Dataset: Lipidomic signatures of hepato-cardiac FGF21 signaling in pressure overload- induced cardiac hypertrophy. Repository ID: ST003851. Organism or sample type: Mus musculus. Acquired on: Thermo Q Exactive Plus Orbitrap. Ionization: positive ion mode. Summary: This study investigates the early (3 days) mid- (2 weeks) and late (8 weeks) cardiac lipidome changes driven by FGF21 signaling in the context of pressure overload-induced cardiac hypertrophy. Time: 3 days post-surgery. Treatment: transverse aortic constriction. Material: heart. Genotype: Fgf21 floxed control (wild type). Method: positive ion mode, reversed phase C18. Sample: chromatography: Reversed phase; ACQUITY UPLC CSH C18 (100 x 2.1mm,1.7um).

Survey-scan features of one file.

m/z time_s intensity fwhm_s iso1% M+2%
786.593 506 3.9e5 15 - -
208.771 509 8.5e5 8 - -
795.563 509 5.4e5 6 - -
780.591 510 7.0e5 11 - -
1466.168 510 4.2e5 10 - -
1458.087 510 3.6e5 10 91 -
609.524 510 2.9e5 10 55 -
195.683 510 2.0e5 11 - -
790.537 512 3.3e5 29 - -
697.580 512 1.5e5 8 - -
195.798 512 1.5e5 7 - -
496.420 512 1.2e5 10 - -
195.547 514 6.4e5 10 - -
790.773 514 5.5e5 12 79 -
574.917 514 3.3e5 13 109 -
195.660 514 3.1e5 10 - -
733.912 514 1.5e5 9 - -
780.553 515 1.7e6 11 57 -
1478.149 515 4.9e5 10 74 -
195.685 515 2.4e5 10 - -
816.590 515 2.2e5 17 - -
535.625 515 2.1e5 16 - -
183.766 515 1.9e5 8 - -
773.613 515 1.8e5 11 - -
1496.103 515 1.6e5 5 118 -
183.764 515 1.1e5 9 - -
792.622 517 3.9e5 13 - -
789.765 517 3.8e5 10 - -
772.523 517 3.8e5 13 65 -
778.606 517 1.7e5 8 - -
223.111 517 1.1e5 6 - -
756.549 518 1.8e6 14 56 -
153.138 518 1.2e5 28 - -
164.143 519 4.1e5 17 - -
837.546 519 3.1e5 12 - -
274.273 519 2.2e5 30 - -
872.555 519 2.1e5 14 - -
605.550 520 3.3e5 16 - -
338.341 520 2.1e5 19 - -
152.107 520 1.7e5 22 - -
714.166 520 1.7e5 19 - -
337.273 520 1.6e5 18 - -
388.253 520 1.5e5 11 - -
882.604 520 1.3e5 6 - -
878.637 520 1.3e5 6 - -
526.431 520 1.2e5 23 - -
540.447 520 9.5e4 7 - -
284.170 520 7.7e4 9 - -
224.128 521 1.0e6 33 - -
171.185 521 4.3e5 17 20 -
354.284 521 2.3e5 29 - -
183.101 521 1.2e5 18 - -
286.310 521 1.1e5 11 - -
152.070 521 1.0e5 24 - -
329.004 521 7.7e4 8 - -
758.555 522 2.9e5 8 66 -
199.075 522 2.3e5 14 - -
438.378 522 1.8e5 29 - -
156.138 522 1.2e5 12 - -
175.123 522 1.1e5 13 - -
267.158 522 9.3e4 11 - -
199.207 522 8.9e4 7 - -
186.971 522 8.1e4 5 - -
840.574 524 7.4e5 18 57 -
848.613 524 4.1e5 9 46 -
186.058 524 2.8e5 31 - -
1435.090 524 2.8e5 11 - -
719.579 524 2.3e5 13 - -
186.851 524 1.8e5 11 - -
161.107 524 1.6e5 25 - -
162.076 524 1.5e5 23 - -
199.072 524 1.3e5 6 - -
396.331 524 1.2e5 19 - -
186.849 524 9.4e4 13 - -
176.128 524 8.8e4 7 - -
186.980 524 8.7e4 7 - -
316.211 524 7.1e4 8 - -
199.192 525 1.4e5 15 - -
415.211 525 1.3e5 28 - -
389.396 525 1.2e5 21 - -
186.973 525 8.8e4 8 - -
355.284 525 7.6e4 8 - -
730.574 525 2.1e5 11 - -
798.539 526 4.3e5 17 48 -
1434.086 526 3.0e5 11 - -
1491.181 526 2.8e5 10 88 -
652.778 526 1.9e5 8 69 -
399.250 526 1.8e5 28 - -
424.362 526 1.4e5 24 - -
528.410 526 1.3e5 11 - -
283.174 526 1.3e5 20 - -
1436.094 526 1.2e5 7 - -
269.210 526 7.4e4 5 - -
831.573 527 1.0e5 5 - -
758.611 528 1.6e6 9 21 -
171.185 528 4.3e5 18 - -
844.079 528 3.5e5 12 138 -
743.543 528 1.1e5 7 - -
822.600 530 1.5e6 13 48 18
563.056 530 3.8e5 12 86 -
199.180 530 2.4e5 29 - -
837.591 530 2.4e5 13 - -
761.163 530 2.1e5 7 - -
865.578 530 2.1e5 15 - -
1482.085 530 2.0e5 20 - -
760.902 530 1.9e5 13 - -
514.534 530 1.7e5 32 - -
168.157 530 1.1e5 10 - -
209.117 530 9.6e4 17 - -
706.575 531 1.1e6 14 45 -
1457.139 531 2.3e5 5 - -
779.601 531 2.2e5 11 - -
1151.864 531 2.0e5 8 - -
371.315 531 1.8e5 31 - -
847.686 531 1.7e5 10 - -
228.232 531 1.7e5 20 - -
559.507 531 1.6e5 12 - -
478.292 531 1.3e5 11 - -
863.505 531 1.2e5 9 - -
760.300 531 1.2e5 7 - -
780.587 532 1.0e6 16 58 -
190.270 532 8.6e5 13 - -
190.268 532 3.8e5 13 - -
760.345 532 3.0e5 13 - -
745.558 532 2.5e5 12 - -
1168.833 532 2.4e5 9 105 -
1490.113 532 2.3e5 7 72 57
717.524 532 1.9e5 10 - -
759.903 532 1.8e5 10 - -
572.436 532 1.7e5 31 - -
178.159 532 1.7e5 22 - -
1462.063 532 1.4e5 7 - -
364.260 532 8.8e4 9 - -
190.521 532 8.0e4 7 - -
798.599 533 1.7e6 14 44 18
820.585 533 1.5e6 13 53 -
818.637 533 1.1e6 21 - -
886.631 533 3.0e5 13 68 -
864.574 533 2.7e5 22 - -
761.271 533 2.2e5 19 64 -
771.571 533 2.2e5 13 - -
861.703 533 1.7e5 16 - -
540.526 533 1.3e5 6 - -
199.075 533 1.3e5 6 - -
167.118 533 1.2e5 20 - -
783.635 534 1.9e6 16 54 16
804.622 534 2.6e5 10 - -
789.544 534 2.2e5 13 - -
334.337 534 2.0e5 31 - -
150.127 534 1.9e5 37 - -
344.227 534 1.9e5 12 - -
864.636 534 1.6e5 21 - -
195.122 534 1.5e5 31 - -
660.488 534 8.6e4 19 - -
1486.117 535 5.8e5 10 71 -
759.891 535 2.8e5 7 - -
239.148 535 1.8e5 18 - -
424.487 535 1.5e5 25 - -
158.154 535 1.3e5 29 - -
297.242 535 7.3e4 7 - -
538.519 537 1.9e6 9 35 -
520.508 537 1.5e6 9 31 -
346.310 537 1.2e5 26 - -
819.640 538 5.6e5 21 - -
1089.752 538 1.9e5 8 85 -
755.571 538 1.6e5 5 - -
484.384 538 1.4e5 6 - -
756.593 539 3.6e5 8 - -
751.564 539 3.4e5 9 - -
225.131 539 1.6e5 29 - -
440.357 539 1.5e5 24 - -
820.619 541 1.8e6 11 51 17
768.553 541 1.5e6 12 45 -
831.573 541 2.7e5 13 - -
194.080 541 2.7e5 9 - -
196.248 541 2.6e5 12 - -
194.209 541 1.5e5 10 - -
194.201 541 1.5e5 8 - -
194.200 541 9.0e4 6 - -
651.508 543 1.5e6 12 36 29
814.533 543 8.9e5 29 57 -
759.574 543 7.5e5 30 - -
765.577 543 2.2e5 11 - -
196.246 543 2.1e5 9 - -
778.576 545 1.2e6 16 61 -
868.652 545 1.0e6 24 - -
202.775 545 4.9e5 11 - -
733.594 545 3.7e5 7 - -
870.658 545 2.3e5 16 - -
200.372 546 6.1e5 11 - -
200.498 546 5.9e5 13 - -
200.502 546 4.5e5 9 - -
202.772 546 2.7e5 13 - -
200.621 546 2.1e5 11 - -
197.391 546 1.9e5 12 - -
199.615 546 1.8e5 11 - -
200.375 546 9.8e5 11 - -
732.590 546 4.6e5 21 - -
200.495 546 3.0e5 15 - -
893.653 546 3.0e5 13 - -
809.839 546 2.5e5 13 - -
200.623 546 2.1e5 11 - -
893.672 548 1.8e6 15 61 18
200.500 548 3.9e5 11 - -
879.635 549 5.9e5 16 46 -
788.560 549 4.0e5 10 65 -
908.692 549 3.4e5 13 - -
793.282 549 3.2e5 10 - -
198.263 549 6.0e5 11 - -
869.656 549 5.2e5 24 - -
198.261 549 3.7e5 13 - -
653.499 549 2.2e5 12 - -
199.616 549 1.9e5 10 - -
790.616 551 7.7e5 16 - -
791.819 551 3.3e5 13 - -
197.392 551 2.2e5 8 - -
203.533 551 1.8e5 7 - -
205.861 552 1.1e5 12 - -
790.560 554 1.9e6 14 42 -
846.635 554 9.6e5 11 67 -
579.534 554 3.8e5 14 - -
702.543 555 1.1e6 8 56 -
748.726 555 3.7e5 10 75 -
791.581 555 2.8e5 12 - -
1484.065 555 2.4e5 7 85 -
185.983 555 1.3e5 34 - -
551.503 555 1.0e5 8 - -
776.560 557 1.6e6 11 73 -
752.549 557 9.3e5 13 18 -
738.544 557 7.5e5 11 49 -
708.556 557 3.8e5 11 58 -
749.530 557 2.5e5 21 - -
747.720 557 2.1e5 9 - -
747.573 557 1.4e5 10 - -
858.596 559 9.2e5 11 55 -
832.563 559 2.3e5 13 74 -
448.290 559 7.7e4 9 - -
362.216 559 6.9e4 10 - -
658.540 561 6.6e5 12 45 -
564.534 561 4.9e5 9 42 -
821.587 561 4.2e5 9 29 -
186.058 561 3.9e5 14 - -
546.524 561 2.8e5 9 52 -
586.522 561 2.2e5 9 29 -
513.842 561 1.5e5 4 - -
854.635 561 1.3e5 8 - -
874.570 561 1.1e5 7 - -
825.618 561 7.5e4 5 - -
859.580 561 7.4e4 6 - -
756.591 562 6.4e5 14 44 -
728.560 562 3.6e5 10 - -
746.569 562 2.3e5 16 - -
856.581 562 1.9e5 10 75 -
195.122 562 1.5e5 11 - -
702.580 562 1.1e5 10 - -
870.596 562 8.6e4 7 - -
673.628 562 8.4e4 6 - -
639.659 562 7.1e4 8 - -
334.185 562 6.8e4 6 - -
832.583 563 7.1e5 15 51 -
746.626 563 4.1e5 15 25 -
782.607 563 2.6e5 12 44 -
772.525 563 1.5e5 9 - -
892.653 563 1.1e5 6 - -
222.148 563 9.3e4 32 - -
614.441 563 8.0e4 5 - -
224.128 564 1.2e6 24 - -
194.117 564 3.8e5 21 - -
728.604 564 1.6e5 10 56 -
230.247 564 8.7e4 28 - -
596.608 564 7.7e4 11 - -
184.985 564 7.1e4 14 - -
346.222 564 7.0e4 9 - -
764.559 565 6.0e5 9 58 -
171.185 565 5.1e5 42 - -
729.562 565 1.9e5 8 - -
195.122 565 1.6e5 4 - -
168.102 565 7.2e4 13 - -
789.591 566 8.8e5 4 - -
169.170 566 4.9e5 18 - -
750.591 566 2.4e5 5 - -
846.658 566 1.7e5 13 - -
432.279 566 8.4e4 15 - -
704.516 566 7.6e4 8 - -
840.586 567 3.0e5 15 - -
150.128 567 2.0e5 237 - -
816.573 567 1.7e5 9 - -
305.302 567 1.6e5 26 - -
512.415 567 9.1e4 13 - -
328.196 567 8.6e4 15 - -
830.637 567 2.3e5 13 - -
809.623 567 1.4e5 7 - -
1209.358 567 1.1e5 9 - -
660.489 567 1.1e5 13 - -
727.546 569 1.1e6 12 15 -
780.556 569 6.5e5 13 45 -
786.346 569 2.1e5 3 - -
743.540 569 1.3e5 9 - -
227.200 569 8.8e4 16 - -
199.615 569 8.5e4 7 - -
196.774 570 4.9e5 10 - -
808.620 570 3.5e5 11 - -
196.771 570 2.1e5 10 - -
856.683 570 1.9e5 10 - -
1207.855 570 1.9e5 12 148 -
787.315 570 1.8e5 11 58 -
785.868 570 1.6e5 15 - -
798.090 570 1.5e5 9 114 -
226.120 570 8.5e4 23 - -
297.242 570 8.4e4 47 - -
158.096 570 8.2e4 36 - -
577.518 571 2.6e5 15 54 -
1190.886 571 1.8e5 8 - -
200.590 571 9.1e4 8 - -
802.570 572 2.8e5 11 45 -
756.555 572 2.4e5 13 71 -
815.060 572 2.1e5 12 74 -
860.614 572 2.0e5 29 - -
841.591 572 1.6e5 15 - -
282.278 572 1.1e5 24 - -
180.102 572 9.7e4 28 - -
704.513 572 8.5e4 8 - -
844.621 574 4.5e5 11 43 -
629.116 574 1.7e5 14 - -
551.300 574 1.6e5 11 55 -
1201.377 574 1.5e5 10 - -
1437.070 574 1.1e5 9 - -
170.096 574 9.8e4 307 - -
807.554 574 8.6e4 10 - -
607.379 574 7.8e4 11 - -
844.653 575 1.2e6 22 49 15
1342.925 575 1.1e6 8 84 47
684.556 575 9.0e5 10 46 -
327.077 575 3.5e5 9 - -
607.391 575 2.2e5 9 38 -
1202.382 575 2.1e5 10 - -
740.521 575 2.0e5 15 - -
809.080 575 1.8e5 9 - -
1325.899 575 1.8e5 7 84 -
251.046 575 1.6e5 8 - -
1449.043 575 1.5e5 7 92 -
889.525 575 1.4e5 14 - -
837.544 575 1.2e5 10 - -
153.070 575 1.1e5 9 - -
1384.973 575 1.0e5 7 - -
233.036 575 1.0e5 10 - -
607.368 575 9.3e4 10 - -
471.838 575 8.8e4 15 - -
180.274 575 7.1e4 7 - -
515.537 575 7.0e4 16 - -
707.491 576 1.4e6 8 - -
721.506 576 1.3e6 11 - -
778.555 576 1.3e6 9 45 18
694.495 576 6.3e5 9 56 -
169.170 576 5.8e5 11 15 -
824.556 576 5.0e5 15 51 -
792.601 576 3.8e5 7 - -
832.582 576 3.2e5 15 - -
1370.956 576 2.1e5 7 97 -
608.525 576 2.0e5 10 - -
152.062 576 1.5e5 11 - -
688.526 576 1.4e5 14 - -
496.420 576 1.1e5 10 - -
184.181 576 1.0e5 144 - -
192.065 576 8.8e4 7 - -
374.341 576 8.4e4 14 - -
416.248 576 7.5e4 12 - -
796.581 577 4.7e5 14 - -
685.434 577 4.5e5 8 41 -
856.578 577 1.5e5 9 - -
628.782 577 1.5e5 14 - -
1385.975 577 1.5e5 7 - -
183.078 577 1.0e5 10 - -
329.004 577 9.6e4 28 - -
344.242 577 7.8e4 9 - -
408.368 577 6.8e4 9 - -
224.128 579 1.2e6 8 - -
167.154 579 5.7e5 21 - -
830.637 579 2.6e5 15 62 -
629.452 579 1.1e5 11 - -
474.284 579 8.4e4 8 - -
660.490 579 7.8e4 9 - -
596.609 579 7.5e4 9 - -
600.467 579 7.1e4 11 - -
270.315 580 9.3e4 28 - -
1486.080 582 3.6e5 8 86 46
452.394 582 7.4e4 11 - -
790.534 583 1.5e6 23 57 -
830.569 583 3.6e5 22 - -
871.600 583 2.6e5 8 - -
628.512 583 1.5e5 9 - -
226.159 583 7.0e4 9 - -
327.007 583 7.0e4 12 - -
784.584 584 5.7e5 19 48 -
714.543 584 2.6e5 12 - -
538.538 584 2.4e5 48 - -
163.075 584 2.2e5 46 - -
856.640 584 1.6e5 13 - -
194.497 584 9.9e4 11 - -
194.371 584 9.5e4 15 - -
